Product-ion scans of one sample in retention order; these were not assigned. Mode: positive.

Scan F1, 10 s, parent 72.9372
peak_mz: [70.9421, 72.9370]
int: [71.8, 100.0]

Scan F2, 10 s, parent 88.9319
peak_mz: [55.8993, 71.9291, 71.9534, 78.4073, 78.4184, 83.7516]
int: [11.2, 100.0, 8.3, 14.0, 13.6, 17.2]

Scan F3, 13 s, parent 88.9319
peak_mz: [71.9311, 71.9377, 78.9968, 79.0244]
int: [27.1, 15.5, 100.0, 8.7]

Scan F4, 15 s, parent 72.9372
peak_mz: [56.8695, 61.4386, 71.2871]
int: [80.3, 77.9, 100.0]

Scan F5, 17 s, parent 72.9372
peak_mz: [56.5597, 60.9870]
int: [100.0, 94.8]

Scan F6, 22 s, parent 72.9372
peak_mz: [60.3246, 62.1604, 69.5746, 72.9377]
int: [46.7, 52.2, 53.3, 100.0]

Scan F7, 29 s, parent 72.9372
peak_mz: [52.8650, 72.9378]
int: [84.7, 100.0]

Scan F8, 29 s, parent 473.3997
peak_mz: [64.8851, 86.0977, 131.8818, 161.0980, 162.1369, 207.1024, 207.1244, 208.1171, 223.8899, 223.8992, 238.2322, 266.8071, 431.3927, 473.4062]
int: [13.5, 12.3, 19.8, 12.0, 9.6, 100.0, 11.0, 13.8, 30.5, 12.9, 42.7, 13.1, 18.4, 11.0]

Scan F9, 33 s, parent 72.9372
peak_mz: [50.6893, 72.9369]
int: [46.4, 100.0]

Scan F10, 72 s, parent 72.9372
peak_mz: [55.0541, 56.9421, 57.9885, 60.5867, 63.6199, 72.9369]
int: [61.1, 64.2, 63.5, 51.6, 49.4, 100.0]

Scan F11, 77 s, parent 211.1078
peak_mz: [104.1056, 104.1250, 109.1262, 109.1494, 130.9384, 130.9537, 176.0722, 211.1084]
int: [90.7, 16.3, 24.6, 8.7, 13.5, 5.0, 6.3, 100.0]

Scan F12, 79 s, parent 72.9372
peak_mz: [58.8705]
int: [100.0]

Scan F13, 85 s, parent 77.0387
peak_mz: [51.0236, 51.0358, 51.0494, 51.0575, 51.0630, 51.7001, 51.7080, 75.0243, 77.0391]
int: [35.5, 4.6, 2.2, 1.3, 0.9, 4.6, 1.2, 8.3, 100.0]

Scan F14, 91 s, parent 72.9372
peak_mz: [59.1735, 60.3068, 65.2025]
int: [41.2, 100.0, 20.6]

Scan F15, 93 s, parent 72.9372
peak_mz: [51.3800, 55.3018, 57.1356, 60.2126, 66.1046, 66.1113, 66.7640, 72.9370]
int: [23.2, 8.4, 10.6, 10.8, 22.3, 16.9, 15.7, 100.0]

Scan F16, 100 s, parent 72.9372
peak_mz: [57.2897]
int: [100.0]

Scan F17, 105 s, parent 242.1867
peak_mz: [80.0610, 84.0799, 84.0958, 129.1059, 141.1647, 141.1726, 154.1854, 197.1628, 207.0998, 207.1292, 207.1396, 207.1518, 207.1629, 225.1606]
int: [5.1, 57.0, 14.5, 6.1, 7.2, 5.8, 35.2, 34.6, 100.0, 15.6, 10.3, 6.0, 4.2, 9.9]

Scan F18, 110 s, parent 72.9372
peak_mz: [52.0818, 55.0508, 55.0589, 55.0641]
int: [60.2, 100.0, 57.9, 41.5]

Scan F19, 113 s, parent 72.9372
peak_mz: [72.9369]
int: [100.0]

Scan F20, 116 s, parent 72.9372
peak_mz: [69.7641, 70.0969]
int: [92.8, 100.0]

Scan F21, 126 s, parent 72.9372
peak_mz: [60.9861, 72.9365]
int: [82.7, 100.0]

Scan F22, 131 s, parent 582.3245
peak_mz: [57.9524, 103.1220, 103.1342, 138.8451, 181.1331, 181.1493, 317.8496, 351.1618, 368.1931, 368.2091, 373.1956, 373.2093, 529.2418, 582.3180]
int: [16.8, 84.6, 30.2, 11.7, 70.2, 20.8, 12.0, 34.0, 27.7, 14.9, 31.4, 16.4, 21.4, 100.0]

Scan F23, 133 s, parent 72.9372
peak_mz: [59.9005, 69.0207]
int: [100.0, 76.2]

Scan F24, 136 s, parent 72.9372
peak_mz: [54.5701, 54.5767, 54.5820, 54.5904]
int: [83.9, 100.0, 59.3, 36.2]

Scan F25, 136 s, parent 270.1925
peak_mz: [162.8654, 162.8884, 162.9019, 202.2328, 202.2422, 211.1429, 211.1585, 211.1844, 211.2001, 211.2112, 253.1647, 253.1842, 270.1892]
int: [49.2, 8.1, 4.8, 9.5, 4.8, 92.9, 27.8, 7.2, 5.9, 4.4, 29.9, 8.4, 100.0]

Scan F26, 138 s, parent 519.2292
peak_mz: [84.0459, 117.9070, 117.9205, 121.9638, 197.1247, 215.1385, 215.1560, 215.1669, 215.1819, 241.0808, 243.1380, 259.0936, 277.1060, 277.1296]
int: [20.2, 14.1, 8.0, 21.4, 35.7, 100.0, 13.6, 12.9, 7.1, 62.7, 9.2, 15.3, 25.2, 7.6]

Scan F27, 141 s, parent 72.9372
peak_mz: [51.3105, 51.3185, 60.2721, 60.2777, 60.2834, 60.5645, 60.5857]
int: [34.3, 12.3, 16.9, 32.6, 15.9, 100.0, 10.3]

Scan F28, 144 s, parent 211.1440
peak_mz: [140.0214, 140.0308, 141.1015, 141.1265, 141.1423, 141.1547, 156.8856, 156.9013, 156.9121, 156.9408, 183.1475, 183.1704, 183.1984, 211.1412]
int: [27.1, 17.0, 100.0, 19.8, 12.8, 12.0, 34.2, 28.1, 9.0, 11.2, 89.4, 17.1, 7.2, 98.9]

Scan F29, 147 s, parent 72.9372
peak_mz: [50.1778, 54.9014, 54.9108, 57.9978, 65.7566, 70.0662]
int: [74.5, 88.6, 50.1, 70.7, 100.0, 57.8]

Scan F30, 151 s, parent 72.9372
peak_mz: [62.8321]
int: [100.0]

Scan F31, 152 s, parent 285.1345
peak_mz: [60.9221, 60.9406, 92.0951, 92.1048, 92.1120, 92.1188, 120.0820, 120.0977, 120.1066, 127.8313, 127.8392, 142.1223, 142.1465, 142.1554]
int: [51.0, 8.2, 20.5, 11.8, 8.5, 10.9, 74.7, 17.0, 7.5, 12.7, 7.2, 100.0, 17.1, 7.2]

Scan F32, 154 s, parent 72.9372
peak_mz: [59.8082]
int: [100.0]

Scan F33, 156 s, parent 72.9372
peak_mz: [72.0815]
int: [100.0]

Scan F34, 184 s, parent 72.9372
peak_mz: [62.7831, 64.7376, 64.7684, 64.7738]
int: [22.7, 41.0, 100.0, 83.7]

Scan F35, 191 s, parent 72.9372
peak_mz: [71.6474]
int: [100.0]

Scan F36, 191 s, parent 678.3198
peak_mz: [168.9274, 235.0845, 244.1232, 244.1420, 311.9965, 312.0111, 312.0235, 373.1929, 400.4407, 417.1992, 435.1959, 435.2120, 462.4010, 625.3401]
int: [100.0, 87.4, 69.0, 18.6, 28.5, 40.5, 17.5, 32.3, 51.2, 21.6, 29.6, 19.1, 21.0, 20.1]

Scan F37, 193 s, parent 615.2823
peak_mz: [70.9957, 82.0677, 182.8540, 182.8667, 211.0204, 247.1121, 247.1412, 247.1565, 323.1687, 369.1774, 484.2370, 551.7302, 597.2845, 615.2835]
int: [25.7, 35.7, 14.8, 10.9, 11.7, 100.0, 21.5, 10.4, 18.2, 32.2, 13.5, 37.5, 13.1, 54.1]

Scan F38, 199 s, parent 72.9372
peak_mz: [64.1796, 64.1887, 64.2185, 67.4776, 70.0580, 70.0646, 70.2408, 70.2493, 70.2629]
int: [100.0, 27.7, 8.1, 7.0, 16.8, 8.7, 57.1, 17.7, 8.3]

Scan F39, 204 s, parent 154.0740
peak_mz: [57.0218, 70.0656, 70.0763, 70.0949, 80.0121, 90.9473, 90.9633, 90.9769, 91.0915, 91.0996, 132.0363, 137.0701, 137.0772, 154.0719]
int: [11.7, 100.0, 18.3, 2.5, 16.6, 28.0, 8.1, 2.8, 6.7, 4.3, 3.0, 11.4, 4.1, 17.3]

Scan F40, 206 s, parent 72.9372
peak_mz: [72.9371]
int: [100.0]

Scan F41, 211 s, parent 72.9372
peak_mz: [50.6535, 51.6204, 51.6251, 53.6736, 53.6812, 54.5716]
int: [30.6, 100.0, 44.5, 72.2, 33.7, 32.9]

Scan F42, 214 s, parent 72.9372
peak_mz: [60.4194, 60.5137, 63.3701, 66.8940]
int: [65.4, 65.1, 100.0, 77.1]

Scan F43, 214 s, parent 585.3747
peak_mz: [76.9837, 116.0713, 116.0866, 146.1687, 184.1666, 184.1766, 202.1010, 202.1169, 267.8147, 325.2355, 445.2486, 467.3523, 467.3675, 585.3779]
int: [4.8, 20.1, 4.9, 5.2, 16.8, 8.5, 17.7, 6.7, 8.3, 10.1, 10.6, 19.3, 8.7, 100.0]

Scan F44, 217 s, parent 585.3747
peak_mz: [70.0650, 180.0495, 202.1065, 215.1377, 215.1546, 284.1893, 322.7731, 325.2925, 326.2060, 485.2931, 511.0663, 511.0801, 511.1035, 585.3772]
int: [23.4, 12.4, 48.2, 36.4, 22.7, 21.1, 9.4, 8.1, 13.8, 24.8, 39.9, 27.5, 10.9, 100.0]

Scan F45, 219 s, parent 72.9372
peak_mz: [56.1525]
int: [100.0]

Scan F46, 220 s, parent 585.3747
peak_mz: [112.1207, 112.1302, 165.0892, 165.0983, 270.2114, 270.2345, 270.2550, 330.7633, 330.7835, 432.2176, 437.7719, 485.3553, 515.3268, 585.3772]
int: [18.0, 8.8, 22.6, 9.0, 33.7, 12.0, 10.3, 31.6, 21.7, 46.0, 10.2, 19.2, 25.9, 100.0]

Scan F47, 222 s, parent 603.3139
peak_mz: [86.1080, 107.0040, 107.0120, 110.0700, 115.0864, 169.1312, 244.1266, 327.9962, 488.1436, 531.3425, 575.7125, 585.3243, 598.3297, 603.3163]
int: [17.5, 21.6, 7.4, 6.8, 13.9, 18.8, 40.2, 8.3, 8.7, 8.5, 9.2, 14.4, 5.6, 100.0]

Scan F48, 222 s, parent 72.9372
peak_mz: [60.9861]
int: [100.0]

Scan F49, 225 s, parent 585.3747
peak_mz: [86.9078, 110.0950, 202.1064, 202.1179, 217.1197, 226.1550, 240.1371, 240.1474, 263.1399, 263.1585, 284.1863, 302.1965, 421.2550, 585.3762]
int: [10.3, 10.1, 8.1, 3.5, 2.7, 5.2, 6.6, 2.7, 6.8, 2.9, 10.7, 6.1, 4.9, 100.0]

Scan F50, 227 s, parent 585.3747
peak_mz: [99.9482, 102.0909, 106.9426, 111.0912, 156.0770, 259.7124, 364.1641, 473.3999, 516.7080, 524.3101, 528.7912, 533.2830, 574.5043, 585.3763]
int: [5.5, 11.8, 5.8, 5.5, 11.9, 6.1, 6.1, 7.5, 6.0, 7.9, 6.1, 6.1, 6.1, 100.0]

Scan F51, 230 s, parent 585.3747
peak_mz: [102.0906, 209.0909, 314.1779, 314.1907, 346.1836, 346.1966, 402.2104, 427.2554, 427.2723, 523.3036, 560.9185, 574.6511, 574.6719, 585.3733]
int: [24.9, 31.7, 14.5, 8.8, 9.5, 5.2, 11.0, 11.7, 6.7, 6.2, 7.2, 24.3, 9.6, 100.0]

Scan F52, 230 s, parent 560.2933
peak_mz: [61.9023, 130.0492, 153.9544, 203.1008, 217.1187, 217.1467, 231.1023, 284.1870, 317.3113, 320.3113, 374.7801, 378.3487, 385.2680, 442.6721]
int: [6.7, 37.1, 8.7, 52.7, 100.0, 17.9, 32.3, 46.7, 8.3, 11.9, 17.7, 17.3, 12.2, 7.8]

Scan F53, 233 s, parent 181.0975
peak_mz: [99.1284, 99.1380, 99.9141, 100.0341, 121.9648, 121.9927, 136.0054, 161.0651, 181.0989]
int: [15.8, 11.1, 5.4, 4.4, 24.1, 4.2, 4.1, 4.3, 100.0]

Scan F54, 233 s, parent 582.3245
peak_mz: [96.0637, 96.0722, 96.0787, 243.9902, 272.1626, 272.1952, 329.1925, 329.2165, 345.8177, 348.0488, 384.0587, 481.1190, 576.3010, 582.3226]
int: [17.6, 11.0, 10.7, 13.8, 67.1, 9.3, 47.2, 9.9, 12.4, 6.9, 13.0, 50.3, 80.7, 100.0]

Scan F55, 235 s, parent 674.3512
peak_mz: [183.1144, 227.1137, 244.1302, 442.2688, 498.8454, 504.2433, 504.2649, 542.2416, 561.7842, 652.3661, 653.3737, 655.7887, 662.3213, 674.3528]
int: [22.0, 11.3, 68.0, 11.8, 10.9, 100.0, 19.5, 10.9, 11.9, 35.2, 11.5, 12.0, 10.9, 91.1]

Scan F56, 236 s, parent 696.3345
peak_mz: [70.0661, 229.1550, 245.0971, 314.1680, 359.8011, 522.2723, 594.3959, 594.4121, 594.4274, 634.3486, 652.3589, 652.3910, 659.4634, 696.3328]
int: [9.2, 13.4, 10.7, 20.2, 4.7, 4.9, 12.3, 9.3, 6.1, 21.1, 21.3, 7.2, 15.1, 100.0]

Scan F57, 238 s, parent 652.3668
peak_mz: [72.9380, 117.0591, 121.0512, 229.1539, 241.0833, 314.1713, 404.6878, 439.1365, 473.3964, 490.2737, 610.1142, 627.3678, 630.3243, 652.3611]
int: [22.4, 20.3, 19.6, 19.4, 18.9, 35.5, 21.0, 20.5, 28.3, 40.5, 19.4, 19.3, 57.9, 100.0]

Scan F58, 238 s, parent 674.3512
peak_mz: [137.0550, 137.0768, 328.2233, 364.7018, 406.2337, 504.2439, 559.7802, 580.4011, 580.4155, 617.3276, 634.3632, 652.3619, 652.4035, 674.3459]
int: [50.7, 9.0, 38.3, 10.7, 31.1, 33.2, 25.0, 28.2, 19.8, 8.2, 29.1, 100.0, 16.1, 50.0]

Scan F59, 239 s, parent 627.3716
peak_mz: [61.8971, 81.0628, 81.0714, 96.9647, 180.1366, 180.1592, 274.1172, 274.1296, 274.1413, 292.1985, 292.2136, 485.0638, 485.1890, 627.3725]
int: [8.3, 12.1, 8.7, 11.1, 8.5, 16.0, 21.8, 14.6, 16.0, 33.1, 15.1, 17.2, 10.9, 100.0]

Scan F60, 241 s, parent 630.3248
peak_mz: [72.9368, 77.0727, 223.2092, 229.1547, 231.1555, 263.1350, 321.2794, 328.2246, 352.2549, 403.7281, 472.2358, 507.2159, 564.2220, 630.3226]
int: [36.7, 37.0, 40.7, 100.0, 41.4, 41.9, 41.0, 44.2, 38.9, 40.3, 38.8, 37.3, 40.6, 99.7]

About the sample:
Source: Bacillus subtilis
Acquired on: 6545 Q-TOF LC/MS
Study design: Bacillus subtilis 3610 was grown with or without the tetrazolium salt TTC, which induces antimicrobial activity against Ralstonia solanacearum. Extracts were profiled by LC-MS and molecular networking to find induced metabolites.
Preparation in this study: Culture extracts analysed by LC-MS/MS on an Agilent 6545 Q-TOF.
Strain: NCIB 3610
Project: Bacillus subtilis 3610 TTC induction preliminary results v1
Tags: Bacillus, Tetrazolium salt, Antagonism, Antimicrobial induction
